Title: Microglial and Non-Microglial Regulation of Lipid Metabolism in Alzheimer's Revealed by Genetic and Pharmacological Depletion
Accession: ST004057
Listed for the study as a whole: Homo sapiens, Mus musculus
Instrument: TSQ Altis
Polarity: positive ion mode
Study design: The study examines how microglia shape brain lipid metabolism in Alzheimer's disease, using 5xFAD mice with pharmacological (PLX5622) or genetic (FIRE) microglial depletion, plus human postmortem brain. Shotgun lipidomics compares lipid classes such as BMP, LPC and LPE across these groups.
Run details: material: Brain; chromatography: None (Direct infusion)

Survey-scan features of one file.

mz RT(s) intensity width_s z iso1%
956.7 37 3.0e5 8 - -
895.9 37 2.9e5 3 - -
934.7 37 2.6e5 4 - -
926.6 38 3.1e5 7 - -
532.8 38 3.0e5 7 - -
950.6 38 2.8e5 7 - -
908.1 38 2.6e5 7 - -
627.4 38 2.9e5 4 - -
639.8 38 2.7e5 7 - -
937.7 39 3.0e5 5 - -
970.1 39 2.4e5 7 - -
916.9 39 3.0e5 3 - -
975.9 39 3.0e5 10 - -
587.9 39 2.7e5 5 - -
661.7 39 2.7e5 5 - -
918.2 39 2.7e5 12 - -
949.2 40 2.0e5 7 - -
941.9 40 3.0e5 15 - -
959.3 40 2.4e5 5 - -
706.0 41 3.1e5 5 - -
965.6 41 2.8e5 16 - -
898.9 41 2.4e5 3 - -
578.7 42 2.8e5 2 - -
975.5 42 2.4e5 5 - -
787.0 42 2.3e5 4 - -
866.8 42 2.6e5 8 - -
979.0 42 2.2e5 5 - -
678.2 43 3.0e5 14 - -
940.9 44 3.0e5 6 - -
942.5 44 2.9e5 4 - -
580.1 44 2.9e5 10 - -
985.0 44 2.5e5 9 - -
917.3 45 2.6e5 6 - -
852.8 45 2.4e5 5 - -
889.8 45 2.2e5 5 - -
892.1 46 2.8e5 8 - -
976.4 46 3.0e5 6 - -
993.5 46 3.0e5 278 - -
747.1 46 2.8e5 3 - -
527.5 46 2.7e5 4 - -
861.0 47 3.0e5 8 - -
825.1 47 3.0e5 7 - -
623.1 47 2.9e5 3 - -
889.0 47 2.7e5 6 - -
938.9 48 2.8e5 5 - -
983.8 48 2.7e5 3 - -
893.5 48 2.9e5 13 - -
884.1 48 2.8e5 4 - -
984.6 49 3.0e5 4 - -
992.9 49 2.6e5 5 - -
713.9 49 2.8e5 8 - -
977.3 50 2.9e5 4 - -
923.1 50 2.9e5 6 - -
560.1 50 2.9e5 9 - -
949.1 50 2.9e5 8 - -
953.7 52 2.8e5 6 - -
982.1 52 2.6e5 5 - -
690.8 52 2.9e5 4 - -
560.5 53 3.0e5 3 - -
578.5 53 2.6e5 7 - -
556.6 53 2.4e5 3 - -
612.5 54 2.9e5 18 - -
600.0 54 2.8e5 6 - -
851.9 54 2.4e5 3 - -
919.3 55 3.0e5 3 - -
925.8 56 3.0e5 10 - -
582.3 56 2.7e5 4 - -
655.9 56 2.9e5 5 - -
939.3 56 2.8e5 6 - -
943.2 57 2.9e5 5 - -
934.3 57 2.8e5 5 - -
964.2 57 2.7e5 5 - -
872.1 57 3.0e5 4 - -
987.8 57 2.9e5 257 - -
939.8 57 2.9e5 250 - -
924.0 57 2.8e5 253 - -
610.6 57 2.2e5 4 - -
649.9 58 3.0e5 250 - -
981.8 58 2.9e5 249 - -
584.3 58 2.7e5 4 - -
915.1 58 3.0e5 247 - -
992.5 58 2.2e5 251 - -
923.1 58 2.1e5 4 - -
971.3 58 2.0e5 249 - -
913.1 58 1.9e5 5 - -
504.1 59 3.0e5 13 - -
908.7 59 2.9e5 257 - -
578.0 59 3.0e5 6 - -
965.6 59 3.0e5 265 - -
988.4 59 2.6e5 3 - -
924.7 59 2.4e5 248 - -
887.0 59 2.3e5 247 - -
691.7 59 2.2e5 244 - -
906.0 59 2.1e5 250 - -
879.1 60 2.8e5 247 - -
908.0 60 2.7e5 246 - -
978.0 60 2.7e5 249 - -
950.4 60 2.5e5 251 - -
608.3 60 3.0e5 270 - -
934.3 60 2.8e5 245 - -
